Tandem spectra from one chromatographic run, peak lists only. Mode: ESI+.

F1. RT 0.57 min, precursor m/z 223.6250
209.130 = 100
181.154 = 8
181.131 = 25
167.079 = 8
159.065 = 8
158.077 = 6
157.006 = 7
156.068 = 7
154.075 = 27
153.063 = 11
152.066 = 8
151.085 = 7
133.045 = 5
132.048 = 6
131.071 = 6
129.104 = 6
125.070 = 53
112.073 = 9
111.001 = 8
104.052 = 6
84.078 = 14

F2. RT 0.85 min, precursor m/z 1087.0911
923.012 = 23
922.123 = 15
922.007 = 100
920.902 = 5
794.189 = 8
670.594 = 8
627.581 = 8
350.119 = 8
291.110 = 8
255.162 = 8
188.069 = 9
166.087 = 19
120.081 = 14

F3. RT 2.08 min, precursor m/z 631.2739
631.280 = 24
561.482 = 14
507.032 = 17
485.156 = 14
480.155 = 11
478.575 = 11
466.249 = 12
441.141 = 13
434.469 = 12
410.084 = 12
401.200 = 12
392.144 = 12
360.208 = 12
352.165 = 14
330.903 = 11
311.155 = 10
284.130 = 11
274.130 = 11
268.133 = 10
265.109 = 12
264.113 = 14
263.108 = 100
242.185 = 11
240.136 = 17
229.116 = 10
210.099 = 10
205.092 = 11
199.108 = 36
198.090 = 11
197.090 = 10
195.113 = 10
189.093 = 12
181.107 = 12
172.013 = 10
129.100 = 14
115.100 = 10

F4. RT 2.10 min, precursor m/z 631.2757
631.270 = 61
613.298 = 12
542.062 = 12
527.480 = 16
501.225 = 23
490.534 = 14
448.221 = 15
444.463 = 14
435.493 = 12
411.490 = 15
375.131 = 12
329.180 = 12
324.061 = 15
310.132 = 15
297.098 = 13
277.173 = 15
265.103 = 25
263.104 = 100
249.045 = 16
245.090 = 12
240.132 = 15
231.098 = 12
217.112 = 14
209.086 = 13
204.103 = 12
200.109 = 13
199.129 = 11
199.107 = 29
199.070 = 16
197.092 = 12
195.116 = 11
166.054 = 24
129.100 = 16
115.036 = 13
84.047 = 16
67.946 = 12

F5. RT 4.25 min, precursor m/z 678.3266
674.332 = 15
668.363 = 14
618.312 = 15
584.255 = 15
579.629 = 14
573.290 = 22
566.313 = 16
563.919 = 13
543.784 = 25
536.262 = 13
535.769 = 24
534.217 = 33
454.186 = 19
442.251 = 15
441.253 = 25
440.249 = 48
436.177 = 13
428.202 = 19
410.199 = 18
367.166 = 13
367.094 = 19
341.178 = 21
326.203 = 14
270.109 = 21
247.118 = 22
244.129 = 17
242.169 = 14
242.112 = 15
238.997 = 17
230.157 = 17
229.154 = 100
213.124 = 23
212.102 = 16
205.119 = 15
136.078 = 20
92.921 = 16

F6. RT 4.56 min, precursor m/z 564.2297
564.227 = 100
561.807 = 25
509.683 = 21
508.718 = 24
508.198 = 67
507.755 = 22
507.690 = 68
507.495 = 24
459.165 = 27
459.138 = 31
458.707 = 21
437.152 = 25
425.152 = 21
373.130 = 42
360.133 = 21
345.153 = 21
344.156 = 33
330.129 = 22
296.173 = 35
292.145 = 20
255.144 = 21
245.089 = 37
235.133 = 21
229.181 = 20
229.136 = 45
227.085 = 33
213.100 = 20
199.126 = 34
199.092 = 21
178.102 = 22
171.134 = 22
155.064 = 23
144.063 = 20
143.167 = 21
143.100 = 22
59.913 = 22

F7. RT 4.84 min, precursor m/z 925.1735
923.320 = 12
923.011 = 47
922.010 = 100
921.853 = 10
830.070 = 11
816.418 = 15
798.453 = 11
779.413 = 12
762.748 = 12
739.176 = 11
734.417 = 11
733.421 = 11
711.413 = 10
707.368 = 10
638.419 = 10
618.812 = 15
609.030 = 11
601.021 = 10
583.324 = 32
553.320 = 12
525.331 = 11
501.291 = 10
475.241 = 10
472.285 = 10
455.213 = 12
408.254 = 11
345.183 = 22
344.179 = 32
327.217 = 12
296.194 = 11
265.143 = 12
263.069 = 11
245.110 = 17
230.122 = 10
201.151 = 12
101.076 = 14

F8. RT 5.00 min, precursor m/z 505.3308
505.334 = 100
503.242 = 9
499.272 = 12
464.918 = 8
414.442 = 10
413.266 = 9
405.299 = 10
395.893 = 8
395.051 = 11
374.984 = 10
369.789 = 9
369.201 = 11
363.179 = 8
360.117 = 9
331.228 = 14
320.981 = 12
320.940 = 11
319.094 = 10
311.993 = 10
271.119 = 9
262.125 = 8
259.112 = 8
245.058 = 10
231.079 = 9
215.962 = 8
214.091 = 9
207.092 = 8
169.133 = 14
169.012 = 9
155.082 = 10
146.100 = 8
140.068 = 9
134.052 = 11
133.115 = 12
130.999 = 11
120.053 = 8

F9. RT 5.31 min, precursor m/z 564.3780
564.373 = 100
532.229 = 32
487.013 = 25
475.991 = 27
455.137 = 20
444.064 = 19
431.990 = 20
420.988 = 21
392.995 = 24
392.932 = 18
383.267 = 22
374.903 = 20
355.013 = 23
350.956 = 21
349.153 = 29
336.047 = 25
328.895 = 18
323.213 = 20
311.270 = 23
298.858 = 21
292.820 = 24
288.867 = 29
287.136 = 30
285.985 = 23
282.964 = 22
259.137 = 26
252.066 = 19
249.161 = 21
226.156 = 26
226.120 = 20
214.958 = 18
206.992 = 20
203.183 = 23
185.171 = 30
161.095 = 25
115.036 = 20

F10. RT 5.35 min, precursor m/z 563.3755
563.373 = 100
561.138 = 14
550.266 = 13
528.937 = 11
457.320 = 12
404.235 = 15
400.893 = 8
400.022 = 9
398.810 = 9
398.084 = 10
395.973 = 9
394.115 = 11
378.909 = 13
374.707 = 14
371.206 = 12
369.114 = 12
363.297 = 15
336.947 = 10
327.991 = 10
322.117 = 11
317.683 = 10
308.985 = 10
299.109 = 9
296.971 = 16
279.119 = 11
276.759 = 9
240.234 = 12
232.960 = 15
229.161 = 9
217.056 = 8
204.054 = 11
199.112 = 13
194.054 = 13
191.052 = 14
151.004 = 12
131.001 = 27

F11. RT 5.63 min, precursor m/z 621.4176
621.418 = 100
606.388 = 7
548.179 = 7
493.939 = 7
475.982 = 6
469.990 = 8
465.312 = 6
457.800 = 5
441.233 = 6
438.756 = 6
437.087 = 6
436.954 = 7
434.970 = 7
430.038 = 8
420.964 = 6
415.974 = 6
415.861 = 9
413.262 = 6
395.225 = 6
393.959 = 8
362.998 = 6
358.219 = 7
356.922 = 7
341.164 = 5
334.940 = 6
330.267 = 6
312.981 = 10
304.157 = 6
287.025 = 6
240.906 = 6
233.187 = 6
229.056 = 6
216.913 = 8
188.961 = 7
126.001 = 8
115.042 = 6

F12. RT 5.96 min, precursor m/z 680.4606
680.462 = 100
608.024 = 13
587.033 = 12
567.257 = 17
561.095 = 14
537.097 = 17
498.908 = 16
493.302 = 12
478.948 = 11
473.063 = 13
459.831 = 13
456.941 = 11
446.997 = 13
444.491 = 14
421.335 = 13
413.997 = 15
387.192 = 12
383.263 = 12
351.258 = 16
347.075 = 16
341.010 = 22
288.222 = 14
264.173 = 12
264.011 = 16
249.145 = 13
224.139 = 13
221.137 = 12
214.187 = 13
192.991 = 16
191.033 = 17
166.060 = 11
160.971 = 17
151.007 = 18
132.005 = 14
102.058 = 19
89.062 = 19

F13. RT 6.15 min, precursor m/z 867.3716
455.227 = 3
455.167 = 16
454.171 = 38
453.168 = 100
419.746 = 4
364.872 = 3

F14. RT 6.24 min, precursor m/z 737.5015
737.501 = 100
735.516 = 12
701.147 = 12
689.458 = 12
659.046 = 14
626.122 = 12
603.855 = 14
584.766 = 18
572.962 = 11
562.933 = 13
519.031 = 12
508.863 = 10
500.903 = 10
480.023 = 12
479.305 = 11
478.303 = 12
475.019 = 10
473.997 = 12
437.831 = 14
437.187 = 17
416.899 = 13
397.354 = 14
366.993 = 11
355.263 = 10
345.163 = 11
344.167 = 11
328.985 = 11
254.159 = 11
252.015 = 14
231.079 = 13
223.042 = 12
212.002 = 10
164.933 = 13
151.009 = 13
120.969 = 17
85.927 = 12

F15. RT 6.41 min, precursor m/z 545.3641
545.363 = 100
543.163 = 8
503.320 = 11
485.142 = 10
467.201 = 17
460.428 = 10
436.979 = 11
435.928 = 13
418.975 = 10
409.303 = 12
406.879 = 17
394.012 = 13
384.217 = 14
382.835 = 7
381.960 = 13
378.866 = 14
377.208 = 10
344.897 = 9
343.887 = 10
339.961 = 11
336.958 = 6
326.013 = 9
325.332 = 12
323.992 = 10
316.812 = 8
311.962 = 9
299.150 = 7
281.018 = 12
265.026 = 10
177.118 = 10
175.032 = 15
165.127 = 8
157.086 = 10
149.027 = 10
148.123 = 10
102.092 = 11

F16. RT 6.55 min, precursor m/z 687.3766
685.429 = 6
669.580 = 6
595.328 = 6
539.251 = 3
425.003 = 3
413.265 = 7
411.198 = 5
410.190 = 23
409.187 = 100
408.824 = 4
364.719 = 5
363.183 = 3
353.164 = 20
336.154 = 9
335.153 = 26
326.153 = 7
324.161 = 7
317.141 = 10
201.078 = 3

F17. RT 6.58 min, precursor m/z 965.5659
947.164 = 7
897.136 = 7
892.106 = 11
875.246 = 8
864.715 = 13
841.588 = 7
795.905 = 7
735.350 = 9
689.026 = 8
687.425 = 10
686.435 = 7
685.432 = 7
675.272 = 10
617.310 = 8
615.109 = 9
613.365 = 7
597.337 = 8
595.400 = 7
595.338 = 7
589.280 = 8
493.100 = 8
447.212 = 8
443.700 = 8
440.135 = 9
411.177 = 11
410.195 = 23
409.190 = 100
395.146 = 9
373.773 = 10
336.984 = 9
324.161 = 9
323.164 = 8
321.917 = 16
306.912 = 11
226.111 = 9
220.955 = 7

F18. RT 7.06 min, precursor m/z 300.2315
300.233 = 100
298.216 = 20
265.008 = 6
241.119 = 5
229.165 = 6
228.140 = 5
214.129 = 6
199.092 = 6
198.091 = 9
187.952 = 6
186.113 = 7
186.093 = 12
185.087 = 5
184.073 = 19
177.042 = 7
173.085 = 6
172.076 = 46
168.083 = 4
161.174 = 6
160.095 = 5
160.068 = 9
159.069 = 51
158.094 = 6
158.067 = 7
146.067 = 7
144.080 = 7
140.843 = 9
140.049 = 9
134.018 = 7
131.066 = 7
105.952 = 5
103.056 = 8
66.085 = 6
56.973 = 5

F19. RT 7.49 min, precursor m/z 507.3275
507.332 = 100
505.337 = 9
460.326 = 10
458.315 = 8
449.379 = 9
421.213 = 9
415.289 = 8
405.299 = 10
404.004 = 12
385.021 = 9
367.321 = 8
367.214 = 7
324.190 = 9
310.762 = 9
301.155 = 10
288.796 = 15
288.705 = 7
268.224 = 7
256.122 = 11
251.142 = 10
241.119 = 8
227.114 = 11
227.081 = 10
211.097 = 14
204.060 = 11
202.108 = 8
187.116 = 16
179.108 = 6
171.061 = 12
165.094 = 14
154.130 = 11
139.018 = 7
115.038 = 13
109.064 = 8
107.967 = 12
81.101 = 11

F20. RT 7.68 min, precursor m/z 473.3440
473.343 = 100
467.734 = 4
466.767 = 5
464.408 = 7
449.859 = 9
435.231 = 5
431.214 = 6
429.230 = 5
414.262 = 6
411.163 = 7
393.192 = 8
387.251 = 5
377.127 = 7
363.141 = 7
360.880 = 9
359.261 = 7
314.016 = 4
313.209 = 7
311.200 = 7
305.708 = 8
302.125 = 6
300.114 = 4
294.916 = 5
290.095 = 9
285.038 = 10
281.135 = 11
268.149 = 7
251.041 = 8
229.116 = 8
228.987 = 9
218.074 = 10
168.986 = 7
167.043 = 5
165.053 = 6
162.048 = 8
130.999 = 6

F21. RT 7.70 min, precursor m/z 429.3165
429.319 = 100
427.302 = 3
427.257 = 4
426.119 = 5
425.705 = 5
388.183 = 6
371.157 = 5
365.879 = 4
337.204 = 3
332.917 = 4
327.083 = 6
324.330 = 10
315.854 = 4
311.296 = 6
302.987 = 4
298.907 = 5
291.105 = 5
283.219 = 6
282.925 = 4
263.805 = 5
247.239 = 3
245.071 = 3
243.115 = 4
242.950 = 6
232.099 = 6
230.083 = 8
228.026 = 4
201.033 = 3
199.143 = 3
184.053 = 6
168.981 = 5
167.092 = 5
164.925 = 8
149.137 = 5
141.898 = 4
84.078 = 4

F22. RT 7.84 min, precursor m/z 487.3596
487.358 = 100
484.372 = 10
461.209 = 5
460.309 = 5
443.193 = 5
441.655 = 6
435.900 = 8
430.224 = 9
401.239 = 5
390.792 = 11
389.186 = 8
384.202 = 7
372.175 = 6
371.152 = 6
367.950 = 12
359.006 = 7
355.234 = 6
328.031 = 14
324.870 = 7
307.045 = 11
300.958 = 10
261.138 = 6
253.986 = 11
249.139 = 8
246.149 = 7
243.074 = 5
239.089 = 10
194.084 = 6
191.999 = 9
165.099 = 10
149.018 = 11
139.143 = 6
132.101 = 7
114.119 = 13

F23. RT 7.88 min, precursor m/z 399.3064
399.311 = 100
390.069 = 8
357.140 = 6
353.363 = 6
338.306 = 7
302.184 = 6
299.188 = 7
296.290 = 10
283.262 = 9
273.804 = 4
271.162 = 7
270.067 = 5
238.033 = 8
222.011 = 5
194.051 = 11
172.953 = 9
169.152 = 5
143.079 = 6
141.034 = 8
140.082 = 9
123.895 = 5
110.099 = 7

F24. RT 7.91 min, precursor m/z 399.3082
399.306 = 100
397.231 = 5
357.166 = 5
326.103 = 5
298.113 = 8
294.807 = 3
288.975 = 5
285.102 = 11
230.258 = 5
228.982 = 8
213.031 = 9
163.018 = 6
129.016 = 7
97.063 = 6

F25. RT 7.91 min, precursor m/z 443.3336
443.333 = 100
420.201 = 6
399.227 = 4
376.248 = 4
371.347 = 3
357.155 = 4
341.759 = 5
316.221 = 4
310.310 = 3
286.355 = 5
279.156 = 10
273.186 = 5
271.054 = 5
264.115 = 4
256.100 = 4
244.952 = 4
243.936 = 4
226.138 = 3
219.167 = 3
205.089 = 3
200.132 = 6
195.113 = 9
181.128 = 4
180.131 = 5
176.064 = 5
175.037 = 6
165.078 = 5
162.129 = 5
161.019 = 4
135.115 = 6
135.002 = 4
117.962 = 6
95.088 = 6
84.080 = 8
81.069 = 5

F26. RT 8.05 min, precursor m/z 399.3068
399.306 = 100
397.373 = 7
397.239 = 9
395.320 = 5
380.307 = 3
367.415 = 4
366.410 = 10
362.221 = 6
360.351 = 5
357.199 = 4
352.399 = 3
352.369 = 3
341.237 = 4
340.320 = 5
314.145 = 3
311.294 = 4
310.306 = 4
297.306 = 5
292.945 = 6
287.119 = 6
285.112 = 4
247.882 = 5
244.069 = 7
213.077 = 6
171.109 = 2
168.062 = 4
167.084 = 7
131.052 = 5
97.098 = 5

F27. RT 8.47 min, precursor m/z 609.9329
599.438 = 36
577.798 = 34
564.429 = 45
563.386 = 32
545.376 = 35
506.333 = 35
447.299 = 40
439.226 = 44
429.282 = 34
409.214 = 45
407.800 = 45
389.252 = 34
367.172 = 36
353.274 = 34
332.199 = 33
331.212 = 40
308.171 = 34
308.146 = 31
304.271 = 36
302.125 = 34
291.218 = 36
282.273 = 40
282.149 = 39
280.149 = 34
273.189 = 33
264.186 = 37
255.162 = 44
233.174 = 100
215.150 = 42
187.121 = 42
186.129 = 39
177.110 = 38
175.132 = 33
159.136 = 40
157.101 = 44
117.091 = 46

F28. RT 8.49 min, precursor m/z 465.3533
465.352 = 100
463.296 = 10
460.978 = 7
447.224 = 6
421.204 = 9
411.054 = 8
369.354 = 12
368.346 = 8
353.269 = 10
353.236 = 10
345.282 = 10
331.221 = 17
321.015 = 7
311.302 = 9
310.321 = 7
310.279 = 6
295.196 = 8
281.188 = 7
277.166 = 13
259.124 = 13
251.101 = 12
247.254 = 11
241.113 = 9
237.061 = 10
227.911 = 9
225.030 = 8
212.233 = 8
210.116 = 8
198.958 = 10
184.957 = 9
178.112 = 8
178.085 = 8
176.070 = 10
135.002 = 9
133.101 = 13
107.045 = 8

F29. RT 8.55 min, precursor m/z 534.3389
534.340 = 100
532.278 = 8
524.722 = 6
491.486 = 6
481.533 = 7
480.264 = 8
479.272 = 9
478.323 = 8
478.289 = 6
465.339 = 8
423.219 = 11
422.214 = 43
417.249 = 8
396.230 = 6
378.388 = 8
377.163 = 7
366.914 = 8
366.156 = 8
365.172 = 8
363.164 = 7
336.215 = 10
330.144 = 6
307.115 = 7
294.108 = 9
291.214 = 8
282.277 = 7
281.292 = 6
279.176 = 7
278.170 = 6
235.141 = 6
222.115 = 7
179.881 = 6
147.114 = 10
124.117 = 8
118.088 = 6
86.036 = 9

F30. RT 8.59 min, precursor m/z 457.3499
457.352 = 100
455.333 = 6
452.529 = 4
451.417 = 4
439.735 = 5
429.326 = 4
425.258 = 4
413.780 = 8
371.156 = 4
357.162 = 8
332.224 = 7
327.930 = 6
305.011 = 8
301.179 = 7
295.234 = 7
198.070 = 8
197.103 = 9
177.135 = 8
163.110 = 11
155.107 = 7
107.105 = 5
74.042 = 6

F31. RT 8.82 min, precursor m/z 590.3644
590.362 = 100
588.340 = 10
587.005 = 7
531.345 = 20
530.343 = 31
527.165 = 8
504.340 = 7
470.329 = 9
457.056 = 7
443.327 = 8
421.262 = 7
418.226 = 14
414.196 = 6
388.245 = 6
356.181 = 7
334.267 = 6
309.138 = 7
280.154 = 15
279.149 = 7
263.150 = 9
262.143 = 16
249.108 = 7
244.133 = 13
235.158 = 8
230.113 = 7
218.152 = 10
216.136 = 14
205.078 = 6
205.047 = 7
190.156 = 13
188.145 = 6
150.131 = 6
135.002 = 7
107.052 = 7
81.069 = 8
72.988 = 6

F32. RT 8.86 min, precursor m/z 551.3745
549.287 = 60
548.355 = 77
517.899 = 57
515.328 = 57
476.277 = 63
439.239 = 84
420.299 = 59
418.357 = 60
418.292 = 100
414.228 = 59
385.169 = 80
383.298 = 57
380.203 = 57
379.234 = 65
379.207 = 64
378.230 = 84
364.978 = 62
359.197 = 64
358.237 = 63
355.065 = 59
332.220 = 90
327.205 = 72
324.329 = 58
323.002 = 63
276.157 = 58
269.866 = 59
260.012 = 75
250.110 = 62
221.135 = 70
203.125 = 73
200.137 = 60
199.095 = 70
189.131 = 68
140.033 = 63
117.087 = 78
87.046 = 83

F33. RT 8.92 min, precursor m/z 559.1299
559.132 = 100
557.310 = 12
556.419 = 11
522.174 = 11
499.343 = 13
420.349 = 10
413.291 = 10
398.671 = 10
389.166 = 13
373.173 = 10
373.096 = 15
371.171 = 14
357.064 = 11
356.067 = 17
335.209 = 11
335.180 = 11
330.252 = 10
315.123 = 11
311.298 = 14
301.048 = 10
298.127 = 15
297.079 = 10
287.005 = 13
281.165 = 14
267.290 = 11
225.073 = 14
224.053 = 10
213.103 = 11
209.008 = 11
205.126 = 12
202.968 = 13
192.183 = 14
185.079 = 11
117.087 = 11
96.897 = 12
87.044 = 10

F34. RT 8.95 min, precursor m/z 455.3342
455.333 = 100
453.531 = 6
450.872 = 5
414.192 = 7
413.121 = 6
408.150 = 8
385.165 = 11
371.169 = 11
369.331 = 5
334.260 = 8
332.170 = 4
329.133 = 9
304.837 = 8
286.823 = 8
267.125 = 10
212.150 = 6
197.156 = 7
194.070 = 8
184.890 = 9
176.999 = 10
165.142 = 12
153.021 = 8
135.111 = 11
101.068 = 9

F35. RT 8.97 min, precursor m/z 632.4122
632.413 = 100
630.469 = 8
630.412 = 16
629.413 = 21
629.357 = 10
629.316 = 8
576.347 = 10
574.386 = 8
573.397 = 17
572.386 = 15
572.321 = 9
568.350 = 8
535.312 = 8
521.279 = 9
520.294 = 16
506.343 = 8
466.781 = 8
461.272 = 13
460.268 = 20
446.263 = 9
387.201 = 8
377.197 = 10
360.771 = 9
358.140 = 8
348.142 = 13
328.139 = 12
308.144 = 13
276.204 = 9
269.108 = 10
244.126 = 8
242.278 = 8
232.054 = 8
228.236 = 9
195.104 = 10
170.120 = 8
86.070 = 9

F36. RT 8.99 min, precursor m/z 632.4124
632.413 = 100
630.399 = 13
629.418 = 16
576.386 = 11
575.351 = 7
574.406 = 8
573.401 = 14
572.385 = 43
570.388 = 14
569.898 = 7
520.285 = 22
519.288 = 8
518.263 = 7
463.221 = 12
461.263 = 17
460.324 = 9
460.269 = 39
459.653 = 8
423.206 = 7
408.165 = 11
387.148 = 7
382.120 = 10
348.149 = 8
310.153 = 10
301.213 = 13
301.107 = 8
280.161 = 8
251.090 = 13
244.135 = 13
235.143 = 8
234.147 = 8
232.102 = 7
217.124 = 8
205.087 = 10
203.127 = 8
133.053 = 7

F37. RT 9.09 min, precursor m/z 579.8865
577.235 = 37
576.590 = 36
566.382 = 39
559.364 = 47
521.394 = 43
483.515 = 36
480.290 = 41
464.182 = 37
437.342 = 36
425.237 = 45
424.291 = 49
423.289 = 53
414.245 = 41
368.343 = 37
363.271 = 37
355.283 = 36
337.273 = 36
337.196 = 40
334.311 = 36
327.228 = 100
326.222 = 36
325.214 = 60
323.185 = 36
307.209 = 42
278.140 = 60
238.911 = 53
233.169 = 42
223.147 = 38
200.123 = 41
197.112 = 40
197.062 = 43
184.885 = 38
143.072 = 46
115.123 = 52
97.101 = 47
87.043 = 45

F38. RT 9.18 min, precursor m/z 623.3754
623.376 = 100
621.371 = 19
620.442 = 19
611.437 = 14
585.272 = 12
575.306 = 11
563.344 = 11
540.434 = 12
539.417 = 11
510.237 = 12
440.411 = 13
422.257 = 14
421.250 = 65
385.302 = 14
367.218 = 15
351.106 = 14
340.170 = 12
330.166 = 12
326.201 = 16
322.159 = 41
313.162 = 24
298.175 = 11
283.142 = 14
280.176 = 13
276.171 = 12
257.093 = 11
252.122 = 14
244.129 = 11
241.162 = 14
232.138 = 12
227.135 = 13
171.065 = 13
165.109 = 14
153.095 = 13
117.090 = 13
87.040 = 12

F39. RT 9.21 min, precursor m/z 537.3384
537.338 = 100
535.327 = 31
487.365 = 10
482.418 = 11
481.268 = 14
479.271 = 16
478.318 = 16
477.321 = 11
425.212 = 34
424.201 = 10
421.311 = 10
421.250 = 11
309.130 = 11
307.111 = 12
291.156 = 13
283.282 = 15
283.256 = 10
282.278 = 18
280.176 = 16
269.147 = 11
262.074 = 13
249.114 = 16
238.131 = 9
236.126 = 19
236.025 = 11
225.108 = 10
214.077 = 22
213.074 = 31
208.135 = 13
191.106 = 13
185.071 = 12
175.037 = 11
167.067 = 10
149.053 = 10
139.077 = 11
123.082 = 10

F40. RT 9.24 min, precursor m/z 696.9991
694.443 = 47
693.404 = 50
635.465 = 42
634.393 = 42
553.500 = 41
552.498 = 78
530.054 = 50
513.066 = 41
505.338 = 53
502.949 = 46
449.304 = 41
428.202 = 43
415.808 = 54
415.174 = 44
389.206 = 46
352.177 = 71
337.101 = 45
334.162 = 58
333.141 = 42
322.724 = 42
321.144 = 43
298.817 = 42
244.167 = 49
242.990 = 41
240.237 = 43
233.195 = 46
231.164 = 47
215.141 = 100
204.137 = 49
197.119 = 42
186.119 = 60
175.134 = 72
157.124 = 44
157.100 = 82
117.093 = 41
115.074 = 46

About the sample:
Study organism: Homo sapiens
Mass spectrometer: maXis
Preparation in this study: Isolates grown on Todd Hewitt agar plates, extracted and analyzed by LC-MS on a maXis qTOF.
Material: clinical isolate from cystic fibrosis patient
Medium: Todd Hewitt agar
Data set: CF Strains Todd Hewitt Agar
